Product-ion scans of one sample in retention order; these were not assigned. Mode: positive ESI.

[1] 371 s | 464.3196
Dominant [>20%]: 464.3174 | Intermediate [5-20%]: 76.0747, 156.0571, 168.1706, 225.9778, 292.3043, 325.2889, 330.9126, 376.3405, 405.2727, 413.7436, 414.7582, 416.2818, 461.3017, 461.3606, 461.4819, 462.2805, 462.3898

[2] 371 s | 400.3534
Dominant [>20%]: 85.0284, 95.0626, 112.0870, 398.3280 | Intermediate [5-20%]: 86.0349, 144.0989, 145.1035, 341.2765, 383.3350 | Minor [<5%]: 97.1025, 124.1156, 166.0891, 201.1640, 237.2266, 302.2356, 315.1255, 380.3237, 392.7086

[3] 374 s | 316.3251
Dominant [>20%]: 298.3165, 314.3087, 316.3254 | Intermediate [5-20%]: 81.0717, 86.0963, 105.0349, 109.1005, 132.1042, 149.0622, 183.1729, 268.3029, 280.2960, 285.3027, 289.1556, 299.3285, 314.2702 | Minor [<5%]: 150.0578, 177.0352

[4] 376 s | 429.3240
Dominant [>20%]: 427.3660, 429.3232 | Intermediate [5-20%]: 85.0296, 112.0879, 115.0368, 149.0999, 303.1854, 426.3551, 427.3159 | Minor [<5%]: 150.0618, 152.9008, 175.0520, 189.1271, 226.9557, 250.1759, 302.1662, 318.3079, 381.2957

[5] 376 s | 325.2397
Dominant [>20%]: 310.3096, 325.2379 | Intermediate [5-20%]: 83.0637, 98.9852, 109.1073, 116.9235, 125.0983, 127.1169, 135.1215, 165.0892, 167.1465, 189.0305, 199.9846, 219.0603, 267.2764, 301.1503, 305.3167, 323.2663

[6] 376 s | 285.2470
Dominant [>20%]: 268.3040, 285.2475 | Intermediate [5-20%]: 95.0809, 96.0602, 96.0991, 123.1175, 139.1544, 150.1377, 211.2023, 239.1416, 269.3049, 276.8732 | Minor [<5%]: 101.0607, 107.0840, 135.1201, 191.1794, 229.2182, 267.1657

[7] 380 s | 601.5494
Dominant [>20%]: 265.2575, 283.2685, 284.2719 | Intermediate [5-20%]: 135.1192, 247.2467, 266.2610 | Minor [<5%]: 121.1031, 125.0981, 139.1142, 149.1353, 153.1304, 163.1512, 167.1462, 171.1412, 177.1673, 185.1570, 199.1727, 213.1885

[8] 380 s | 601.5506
Dominant [>20%]: 247.2468, 265.2575, 283.2688, 284.2719 | Intermediate [5-20%]: 121.1032, 135.1192, 139.1141, 149.1351, 153.1302, 163.1511, 167.1462, 199.1732, 213.1888, 266.2610 | Minor [<5%]: 171.1412, 177.1670, 181.1623, 185.1572

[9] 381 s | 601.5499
Dominant [>20%]: 265.2574, 283.2685, 284.2718 | Intermediate [5-20%]: 135.1193, 139.1140, 149.1350, 153.1302, 163.1510, 247.2464, 266.2606 | Minor [<5%]: 121.1030, 167.1462, 171.1411, 177.1669, 185.1569, 199.1726, 213.1888, 285.2748

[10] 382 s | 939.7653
Dominant [>20%]: 339.2264, 345.2430, 357.2368, 375.2476, 639.4955, 640.4992 | Intermediate [5-20%]: 321.2143, 340.2302, 358.2393, 641.4966 | Minor [<5%]: 376.2514

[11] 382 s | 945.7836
Dominant [>20%]: 345.2433 | Intermediate [5-20%]: 339.2266, 346.2463, 357.2368, 639.4938, 640.4999, 641.4966, 645.5127, 646.5159 | Minor [<5%]: 321.2156, 340.2292, 358.2404, 375.2475, 642.4909, 643.4870

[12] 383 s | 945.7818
Dominant [>20%]: 345.2425 | Intermediate [5-20%]: 339.2260, 346.2458, 357.2376, 375.2488, 639.4970, 640.4985, 641.4854, 645.5107, 646.5166 | Minor [<5%]: 321.2159, 340.2295, 347.2480, 358.2433, 376.2506, 642.4828, 643.4897, 647.5167

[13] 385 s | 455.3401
Dominant [>20%]: 455.3413 | Intermediate [5-20%]: 313.2778 | Minor [<5%]: 109.1056, 115.0379, 155.0145, 198.0578, 216.0633, 253.1791, 282.2842, 284.2866, 314.2765, 369.2347, 393.2449, 394.2507, 410.3253, 436.2865, 452.3205, 453.3018

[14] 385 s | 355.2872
Dominant [>20%]: 355.2869 | Intermediate [5-20%]: 81.0717, 99.0647, 117.0714, 123.1184, 201.1514, 262.2241, 338.3474, 339.2211, 353.1909 | Minor [<5%]: 84.0815, 149.1289, 157.0551, 285.3064, 289.2550, 299.1749, 303.2756, 338.1627

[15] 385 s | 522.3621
Dominant [>20%]: 104.1079, 184.0757, 522.3594 | Intermediate [5-20%]: 86.0992, 105.1081, 125.0010, 185.0811, 341.3156 | Minor [<5%]: 166.0646, 263.0495, 339.2268, 353.3153, 357.2288, 372.2552, 460.2634, 504.3591, 519.3650, 520.3407

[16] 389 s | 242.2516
Dominant [>20%]: 242.2524 | Intermediate [5-20%]: 139.1543, 188.9297, 195.9784, 217.0382, 219.0672, 231.0911, 240.0650 | Minor [<5%]: 89.9627, 159.0047, 200.1981

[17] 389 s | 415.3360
Dominant [>20%]: 86.0959, 132.1043, 396.3515, 415.3342 | Intermediate [5-20%]: 121.9758, 148.0641, 188.1032, 212.0916, 267.2117, 339.2302, 350.3325, 353.2651, 355.2175, 397.3476, 397.3824, 413.2964, 413.3390, 413.4022

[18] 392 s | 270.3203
Dominant [>20%]: 270.3184 | Intermediate [5-20%]: 93.0685, 138.0927, 162.1172, 168.1044, 172.9570, 183.0337, 184.0558, 223.2142, 230.1406, 239.1121, 251.2699, 253.2048, 260.0400 | Minor [<5%]: 97.1024

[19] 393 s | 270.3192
Dominant [>20%]: 270.3199 | Intermediate [5-20%]: 229.1643, 230.1413 | Minor [<5%]: 111.1155, 123.1063, 179.1525, 181.0642, 224.0967, 229.1977, 254.2903, 261.2293

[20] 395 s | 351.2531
Dominant [>20%]: 351.2545 | Intermediate [5-20%]: 85.1045, 95.0628, 111.0802, 140.0681, 148.0897, 238.1260, 254.1504, 274.2094, 292.1681, 302.1795, 305.2906, 322.1048, 325.1624, 333.3044, 342.7890, 349.3068, 349.7491

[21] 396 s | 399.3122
Dominant [>20%]: 85.0288, 399.3135 | Intermediate [5-20%]: 80.9488, 144.1003, 239.2395, 341.2741, 342.2797, 397.3409 | Minor [<5%]: 95.0621, 103.0404, 105.0739, 161.1332, 165.0548, 168.0964, 182.1328, 257.2455, 336.7211, 397.2535

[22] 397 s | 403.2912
Dominant [>20%]: 85.0286, 400.3443, 401.3499 | Intermediate [5-20%]: 86.0327, 95.0621, 112.0825, 185.0834, 311.2385, 401.2292, 401.2763 | Minor [<5%]: 123.0864, 135.1099, 155.0040, 163.0718, 221.1237, 228.1919, 240.2406, 341.2755

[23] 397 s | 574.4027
Dominant [>20%]: 126.0558, 204.0898, 205.0937 | Intermediate [5-20%]: 105.0811, 129.1039, 133.0172, 140.0751, 145.0328, 145.1067, 199.0972, 268.1797, 313.2814, 337.1060, 375.3062, 504.3647, 553.2697, 572.2830, 572.5441

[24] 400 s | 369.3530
Dominant [>20%]: 114.0927, 131.1189, 369.3547 | Intermediate [5-20%]: 115.0955, 310.3115, 367.2838 | Minor [<5%]: 81.0686, 83.9465, 120.0817, 132.1215, 237.1105, 245.2280, 251.1381, 263.2424, 309.2970, 328.3386, 351.3383, 367.2229

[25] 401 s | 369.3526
Dominant [>20%]: 114.0925, 131.1199, 369.3524 | Intermediate [5-20%]: 107.0886, 109.1004, 135.1202, 310.3175, 311.3163, 367.2545, 367.2808 | Minor [<5%]: 132.1247, 133.1092, 245.2285, 256.2567, 263.2388, 265.2444, 295.2217, 337.2722

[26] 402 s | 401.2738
Dominant [>20%]: 85.0289, 399.3146, 401.2719 | Intermediate [5-20%]: 112.0889, 144.1070, 199.1536, 215.1897, 230.1768, 236.2836, 239.2404, 257.2505, 341.2735, 342.2828, 399.2313 | Minor [<5%]: 116.0725, 311.1506, 317.2047, 328.8605

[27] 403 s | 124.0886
Dominant [>20%]: 124.0882 | Minor [<5%]: 107.0629

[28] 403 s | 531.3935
Dominant [>20%]: 531.3923 | Minor [<5%]: 104.1061, 168.1394, 195.0097, 205.1103, 273.1370, 287.1418, 340.2542, 343.3119, 353.2610, 370.7122, 371.2646, 386.2753, 473.2678, 474.2731, 529.3097, 529.4016, 529.4451

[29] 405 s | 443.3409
Dominant [>20%]: 443.3409 | Intermediate [5-20%]: 377.2690 | Minor [<5%]: 90.9776, 126.0292, 132.0865, 135.1208, 150.1208, 155.0100, 205.2027, 223.1364, 232.0322, 267.2021, 270.1597, 367.2171, 378.2802, 395.2613, 426.3651, 441.2871

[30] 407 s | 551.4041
Dominant [>20%]: 374.2610, 374.7650 | Intermediate [5-20%]: 149.0152, 155.1510, 184.0757, 186.0614, 197.1251, 263.2391, 337.2120, 337.2812, 338.2133, 339.2104, 355.2260, 375.2588, 411.2586, 548.3785, 549.3759, 549.4903

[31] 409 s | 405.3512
Dominant [>20%]: 405.3512 | Intermediate [5-20%]: 403.2876 | Minor [<5%]: 80.9471, 131.0863, 151.0807, 163.1507, 168.8097, 201.1712, 258.1272, 275.2209, 295.2450, 303.1897, 304.3014, 313.2549, 337.1040, 338.1194, 343.3125, 403.3395

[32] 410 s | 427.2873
Dominant [>20%]: 427.2878 | Intermediate [5-20%]: 85.0291 | Minor [<5%]: 144.1039, 367.2899, 425.2140, 425.2693, 425.3573

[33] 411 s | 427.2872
Dominant [>20%]: 427.2869 | Minor [<5%]: 85.0290, 144.1037, 367.2911, 425.3465

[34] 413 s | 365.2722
Dominant [>20%]: 365.2701 | Intermediate [5-20%]: 77.0426, 81.0713, 173.1453, 191.1898, 243.9524, 247.0741, 263.2006, 271.2495, 281.3129, 289.2575, 297.1497, 318.2320, 319.1696, 335.1976, 341.1817, 363.3089, 363.3639

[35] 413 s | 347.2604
Dominant [>20%]: 347.2605 | Intermediate [5-20%]: 345.2379 | Minor [<5%]: 83.0832, 95.0842, 104.9943, 116.0612, 121.1041, 133.1020, 177.1688, 203.0162, 211.2151, 271.1491, 303.1867, 319.3093, 323.1902, 331.3182, 345.1287, 345.1988

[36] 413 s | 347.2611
Dominant [>20%]: 347.2610 | Intermediate [5-20%]: 111.0542 | Minor [<5%]: 83.0845, 125.0994, 139.1130, 145.0990, 149.0162, 163.0594, 179.0672, 193.1385, 215.1557, 219.0728, 276.2708, 290.1586, 301.1746, 321.3858, 332.1061, 345.2407

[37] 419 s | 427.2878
Dominant [>20%]: 427.2879 | Intermediate [5-20%]: 85.0289 | Minor [<5%]: 367.2857, 425.2825, 425.3428

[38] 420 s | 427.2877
Dominant [>20%]: 427.2868 | Minor [<5%]: 85.0291, 367.2908, 369.3026, 425.2111, 425.3448

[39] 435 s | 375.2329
Dominant [>20%]: 375.2300 | Intermediate [5-20%]: 111.1164, 133.0896, 149.0277, 247.2389, 264.0891, 265.2575, 277.1463, 283.2465, 301.2170, 312.2403, 335.1703, 339.2992, 353.1816, 357.3077, 373.2173, 373.2687, 373.3246

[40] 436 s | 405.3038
Dominant [>20%]: 405.3046 | Intermediate [5-20%]: 123.0413, 166.1112, 337.2117, 371.2716, 372.2692, 403.2889, 403.3083, 403.3497 | Minor [<5%]: 86.0309, 137.0594, 143.0898, 218.0611, 361.3188, 377.3954, 387.9729, 390.3146, 402.3503

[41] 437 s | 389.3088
Dominant [>20%]: 389.3091 | Intermediate [5-20%]: 86.0957, 107.0838, 122.1093, 239.2443, 258.1952, 303.2866, 304.3029, 387.1974 | Minor [<5%]: 97.1031, 140.0564, 147.0773, 161.0630, 175.1099, 178.0880, 232.2147, 291.1862, 384.9109

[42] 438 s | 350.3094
Dominant [>20%]: 350.3095 | Minor [<5%]: 121.1080, 135.0825, 137.1040, 151.0955, 153.0511, 165.1464, 188.0974, 196.0852, 199.0634, 206.1752, 231.1507, 267.1206, 267.1398, 297.6908, 333.3025, 348.2463, 348.3421

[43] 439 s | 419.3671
Dominant [>20%]: 419.3687 | Intermediate [5-20%]: 109.1052, 201.1098 | Minor [<5%]: 99.1165, 132.1060, 141.0717, 164.0778, 171.1396, 195.0782, 239.1485, 275.1668, 340.0745, 365.3160, 377.3328, 402.6935, 417.1909, 417.3104, 417.3718

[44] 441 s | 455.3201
Dominant [>20%]: 455.3216 | Intermediate [5-20%]: 85.0316, 213.9245, 452.3771, 453.3500 | Minor [<5%]: 107.0820, 120.0831, 155.0136, 163.0797, 166.0890, 259.2261, 313.2763, 314.2782, 407.7424, 429.3937, 452.3372, 453.2195, 453.2900

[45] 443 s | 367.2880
Dominant [>20%]: 367.2894 | Intermediate [5-20%]: 351.2891, 365.1395 | Minor [<5%]: 121.0636, 123.1236, 131.0929, 145.1073, 161.1351, 163.0833, 165.1305, 181.0212, 181.1639, 191.0704, 192.0065, 217.1997, 241.1006, 349.2498, 365.3098

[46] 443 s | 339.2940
Dominant [>20%]: 337.1093, 339.2928 | Intermediate [5-20%]: 245.2263, 337.0386 | Minor [<5%]: 76.0387, 99.0675, 109.1058, 121.1082, 133.1102, 165.0509, 170.1231, 189.1390, 198.2264, 208.8197, 237.2274, 263.2390, 321.2815, 337.2853

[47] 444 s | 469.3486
Dominant [>20%]: 146.0647, 159.0940, 188.0742, 205.1008, 206.1050, 294.3233, 466.3354, 469.3511 | Intermediate [5-20%]: 118.0669, 130.0670, 132.0829, 170.0628, 171.0702, 189.0759, 423.3478, 448.3197, 467.2579, 467.3436

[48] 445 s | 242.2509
Dominant [>20%]: 242.2511 | Intermediate [5-20%]: 83.0862, 84.0813, 85.1010, 213.1179, 224.2386 | Minor [<5%]: 144.9752

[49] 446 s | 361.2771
Dominant [>20%]: 361.2779 | Intermediate [5-20%]: 137.0873, 267.2607, 324.3044, 345.3326, 359.2620 | Minor [<5%]: 79.0553, 81.0697, 121.1056, 122.0864, 134.0673, 170.2010, 189.1721, 248.2416, 250.2492, 280.3006, 324.2236, 359.1646

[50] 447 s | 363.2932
Dominant [>20%]: 361.2757, 363.2942 | Intermediate [5-20%]: 334.3351, 361.3740 | Minor [<5%]: 95.0487, 109.1023, 129.0509, 147.1109, 165.1096, 178.0685, 185.1193, 191.1950, 236.8273, 318.1264, 319.0468, 333.3016, 333.3289, 344.3469

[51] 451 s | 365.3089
Dominant [>20%]: 365.3093 | Intermediate [5-20%]: 363.2928 | Minor [<5%]: 121.0740, 147.1209, 166.0853, 179.0736, 184.0023, 225.0556, 259.2520, 261.1869, 293.2882, 319.1091, 327.8827, 363.3588

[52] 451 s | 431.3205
Dominant [>20%]: 431.3193 | Intermediate [5-20%]: 85.0304, 166.0878, 428.3819, 429.3815 | Minor [<5%]: 84.0897, 86.0337, 120.0805, 166.0639, 179.0771, 184.9510, 189.1852, 352.3126, 362.3789, 370.2744, 370.3138, 429.2478, 429.3169

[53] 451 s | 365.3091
Dominant [>20%]: 365.3089 | Intermediate [5-20%]: 363.2932

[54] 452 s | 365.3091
Dominant [>20%]: 365.3090 | Intermediate [5-20%]: 363.2935

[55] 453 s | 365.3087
Dominant [>20%]: 365.3090 | Intermediate [5-20%]: 363.2927

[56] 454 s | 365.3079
Dominant [>20%]: 363.2927, 365.3087

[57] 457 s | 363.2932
Dominant [>20%]: 363.2928 | Minor [<5%]: 361.2438, 361.2728

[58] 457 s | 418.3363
Dominant [>20%]: 418.3372 | Minor [<5%]: 95.0817, 107.0888, 109.0977, 132.1057, 154.0853, 156.0723, 209.0805, 226.9597, 277.1380, 291.1723, 322.2248, 352.2372, 391.3678, 398.3223, 401.1827, 416.1982, 416.3164

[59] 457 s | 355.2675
Dominant [>20%]: 355.2683 | Intermediate [5-20%]: 353.2650, 353.3055 | Minor [<5%]: 81.0702, 107.0842, 121.0682, 125.1391, 135.1104, 217.0599, 285.1165, 297.0793, 313.1852, 313.3012, 314.3916, 327.2892, 331.3014, 333.7692, 353.1705

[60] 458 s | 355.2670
Dominant [>20%]: 355.2671 | Intermediate [5-20%]: 353.3092 | Minor [<5%]: 97.1010, 353.1014, 353.2393

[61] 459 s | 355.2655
Dominant [>20%]: 353.3076, 355.2656

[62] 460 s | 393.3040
Dominant [>20%]: 393.3043 | Intermediate [5-20%]: 391.3246 | Minor [<5%]: 111.0430, 305.2507

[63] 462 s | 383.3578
Dominant [>20%]: 109.1035, 381.3045 | Intermediate [5-20%]: 127.1146 | Minor [<5%]: 381.1977

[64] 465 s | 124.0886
Dominant [>20%]: 124.0889 | Minor [<5%]: 83.0628, 84.0461, 84.0775

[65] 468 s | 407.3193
Dominant [>20%]: 407.3211 | Intermediate [5-20%]: 365.2260, 405.3442 | Minor [<5%]: 83.0901, 97.1034, 115.0377, 119.0876, 120.0858, 122.0581, 133.1107, 155.0152, 165.0889, 165.1622, 274.2276, 321.1390, 360.3551, 373.7810, 387.1892

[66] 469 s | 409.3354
Dominant [>20%]: 407.3362, 409.3311 | Intermediate [5-20%]: 95.0869, 136.0786, 141.9359, 144.1063, 146.1211, 147.0884, 193.0967, 204.9933, 223.1192, 323.1977, 327.7327, 335.2680, 351.1980, 389.3989, 407.2079, 407.3643

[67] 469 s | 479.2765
Dominant [>20%]: 479.2782 | Intermediate [5-20%]: 306.3291 | Minor [<5%]: 90.9772, 109.1061, 115.0756, 177.0939, 212.1047, 237.1525, 277.1448, 304.3046, 377.1624, 409.1397, 433.2329, 469.5705, 469.9011, 476.3975, 477.3856, 477.4679

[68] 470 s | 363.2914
Dominant [>20%]: 363.2921 | Intermediate [5-20%]: 123.0782, 163.0779, 236.0211, 321.2468, 323.1608, 361.3271 | Minor [<5%]: 123.0460, 124.0223, 147.1159, 164.0843, 173.1378, 218.1123, 321.2914, 333.3374, 344.3347, 348.3535, 361.2904

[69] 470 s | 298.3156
Dominant [>20%]: 298.3182 | Intermediate [5-20%]: 81.0687, 83.0876, 85.1022, 95.0660, 95.0925, 96.0874, 97.1027, 108.9838, 121.1035, 149.1433 | Minor [<5%]: 113.1294, 178.1838, 196.1340, 239.2394, 241.2189, 279.2331, 283.2920

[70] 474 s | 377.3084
Dominant [>20%]: 377.3096 | Intermediate [5-20%]: 90.9794, 119.0890, 120.0843, 135.1202, 150.0336, 175.0156, 183.0862, 193.0979, 195.0099, 195.1265, 236.1067, 254.1330, 359.2573, 360.1965, 375.2875 | Minor [<5%]: 266.1381, 279.0924

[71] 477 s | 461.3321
Dominant [>20%]: 461.3317 | Intermediate [5-20%]: 207.1904, 330.6606, 459.2228, 459.4268 | Minor [<5%]: 119.0888, 180.1449, 209.1769, 211.1131, 213.1081, 230.1114, 233.0677, 315.1397, 357.3246, 418.0855, 459.1719, 459.2637, 459.3254

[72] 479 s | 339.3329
Dominant [>20%]: 337.1103 | Intermediate [5-20%]: 135.1172, 209.1985, 251.8377, 282.2899, 283.2602, 293.2922, 336.9792, 339.3304 | Minor [<5%]: 81.0717, 97.0673, 116.0817, 123.0467, 181.1645, 195.1856, 275.2806, 292.1306, 294.2935

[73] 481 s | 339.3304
Dominant [>20%]: 337.1126 | Intermediate [5-20%]: 227.1452, 235.2188, 265.2644, 337.1760 | Minor [<5%]: 81.0778, 83.0843, 111.0808, 125.0224, 142.1266, 149.1353, 157.1230, 209.0831, 238.1219, 242.1419, 269.3080, 283.3121, 324.2823

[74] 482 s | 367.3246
Dominant [>20%]: 365.3080, 367.3252 | Intermediate [5-20%]: 365.1428 | Minor [<5%]: 119.0891, 125.1354, 135.0995, 141.0690, 147.1184, 196.1177, 219.1023, 252.8801, 273.2587, 281.1391, 329.2549, 351.1289, 365.0694, 365.1974, 365.2552

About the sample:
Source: Homo sapiens
Mass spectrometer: impact
Extract: ethanol-water (9:1)
Clinical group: healthy
Material: feces
Time: day 2
Method: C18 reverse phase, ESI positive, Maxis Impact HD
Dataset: Malawi Legume Study
